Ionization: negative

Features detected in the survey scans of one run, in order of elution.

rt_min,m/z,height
8.72,118.930,7.1e0
8.72,467.691,4.1e0
8.76,248.940,1.2e1
8.76,258.817,5.1e0
8.76,310.806,3.0e0
8.79,148.898,1.3e1
8.79,401.803,9.1e0
8.79,303.793,8.1e0
8.81,103.920,6.1e0
8.81,154.953,5.1e0
8.81,533.698,4.1e0
8.84,302.794,1.5e1
8.84,184.892,6.0e0
8.86,305.782,1.1e1
8.86,112.980,8.1e0
8.86,186.887,6.1e0
8.88,316.867,1.3e1
8.89,145.901,1.5e1
8.89,248.931,1.1e1
8.89,184.885,1.0e1
8.93,176.863,1.1e1
8.93,340.857,1.0e1
8.93,142.942,6.1e0
8.96,118.927,6.1e0
9.00,303.779,8.1e0
9.00,241.148,8.1e0
9.00,259.821,7.7e0
9.03,174.864,1.5e1
9.03,784.919,1.4e1
9.03,144.924,1.3e1
9.03,112.986,1.1e1
9.03,247.937,9.0e0
9.05,148.899,1.2e1
9.06,344.862,1.5e1
9.06,670.960,4.1e0
9.08,630.984,1.5e1
9.08,300.790,1.2e1
9.08,525.063,1.1e1
9.11,629.981,8.1e0
9.11,118.931,6.1e0
9.15,236.871,4.1e0
9.17,250.944,1.1e1
9.18,221.156,1.5e1
9.20,104.929,7.1e0
9.22,114.933,1.2e1
9.22,316.861,7.1e0
9.22,158.938,2.6e0
9.23,192.889,9.1e0
9.23,296.792,5.1e0
9.25,117.927,1.7e1
9.25,174.860,1.6e1
9.27,146.935,1.1e1
9.27,102.933,9.1e0
9.30,129.930,5.5e0
9.30,247.945,4.3e0
9.30,242.815,3.0e0
9.32,220.833,1.2e1
9.34,188.884,1.1e1
9.34,346.845,5.1e0
9.35,136.889,8.1e0
9.35,301.782,5.1e0
9.37,259.827,8.8e0
9.40,270.866,1.2e1
9.40,542.744,7.1e0
9.40,192.935,5.1e0
9.42,190.889,1.4e1
9.42,176.861,1.2e1
9.42,172.958,4.1e0
9.44,237.878,4.6e0
9.44,104.929,4.1e0
9.45,215.159,8.1e0
9.47,401.826,7.1e0
9.51,240.876,8.1e0
9.51,192.892,6.1e0
9.51,414.757,4.1e0
9.52,145.898,1.3e1
9.52,243.810,4.1e0
9.54,344.863,1.3e1
9.57,262.818,1.5e1
9.57,187.890,1.0e1
9.57,559.668,4.1e0
9.59,127.927,6.1e0
9.59,190.926,5.8e0
9.59,330.834,5.1e0
9.62,148.901,1.3e1
9.62,263.822,4.1e0
9.64,190.887,1.3e1
9.64,145.901,1.2e1
9.64,102.946,1.1e1
9.64,113.925,5.1e0
9.66,260.817,6.1e0
9.68,187.884,1.2e1
9.68,306.779,7.1e0
9.69,112.986,1.2e1
9.71,429.805,1.0e1
9.74,142.897,1.5e1
9.74,184.892,9.1e0
9.74,144.924,6.1e0
9.74,317.754,5.1e0
9.78,188.888,1.1e1
9.78,102.934,1.1e1
9.81,302.776,9.9e0
9.83,344.860,1.2e1
9.83,248.943,1.1e1
9.83,172.959,4.1e0
9.85,316.768,5.4e0
9.85,125.928,5.1e0
9.86,220.829,7.1e0
9.86,484.722,4.1e0
9.88,300.874,4.1e0
9.90,145.900,1.2e1
9.90,307.783,8.4e0
9.90,104.928,5.1e0
9.90,103.917,5.1e0
9.91,304.783,1.3e1
9.91,270.870,1.2e1
9.91,301.792,7.1e0
9.93,308.784,1.0e1
9.93,114.938,7.1e0
9.95,342.855,9.6e0
9.95,189.882,5.1e0
9.98,316.873,5.4e0
10.00,117.928,1.6e1
10.03,134.891,6.1e0
10.03,114.932,5.1e0
10.07,144.919,1.2e1
10.07,429.798,1.0e1
10.07,102.932,7.7e0
10.07,125.927,6.3e0
10.08,127.929,6.1e0
10.10,148.896,1.1e1
10.12,174.864,1.5e1
10.12,401.801,1.1e1
10.12,188.882,9.0e0
10.13,145.898,1.3e1
10.13,340.858,1.2e1
10.13,222.825,6.1e0
10.13,104.928,6.1e0
10.15,118.928,6.1e0
10.17,154.943,5.1e0
10.19,344.864,1.5e1
10.19,190.886,1.2e1
10.19,113.929,4.1e0
10.22,190.891,1.5e1
10.22,146.932,1.3e1
10.22,114.936,7.1e0
10.24,178.850,1.1e1
10.24,144.924,9.8e0
10.24,244.816,4.3e0
10.25,143.900,1.5e1
10.27,117.928,1.5e1
10.27,176.861,1.3e1
10.27,103.921,8.1e0
10.27,258.819,7.1e0
10.29,142.897,1.2e1
10.32,190.887,1.1e1
10.36,187.885,1.1e1
10.36,300.784,6.1e0
10.37,342.840,6.1e0
10.39,103.915,4.1e0
10.39,644.674,4.1e0
10.42,184.884,6.1e0
10.42,250.944,6.1e0
10.42,186.892,6.1e0
10.47,344.864,1.6e1
10.47,249.157,1.3e1
10.47,168.986,5.1e0
10.47,214.836,4.1e0
10.49,142.896,1.2e1
10.49,179.858,3.0e0
10.51,316.860,6.1e0
10.54,174.864,1.4e1
10.54,148.898,8.5e0
10.56,246.929,6.1e0
10.58,144.923,1.2e1
10.59,190.886,1.5e1
10.59,114.935,1.2e1
10.59,175.891,3.9e0
10.61,302.791,8.0e0
10.63,145.900,1.4e1
10.63,262.818,1.3e1
10.63,104.927,7.1e0
10.63,192.895,6.1e0
10.63,183.008,5.1e0
10.64,270.866,9.1e0
10.64,186.885,4.1e0
10.66,118.928,9.1e0
10.68,148.901,1.3e1
10.68,401.809,1.1e1
10.68,217.826,4.4e0
10.71,127.928,4.1e0
10.75,342.854,1.1e1
10.76,102.933,1.1e1
10.80,368.972,4.1e0
10.81,144.926,1.3e1
10.81,187.945,6.1e0
10.87,176.864,7.9e0
10.88,259.816,9.1e0
10.90,137.007,1.5e1
10.90,187.886,8.1e0
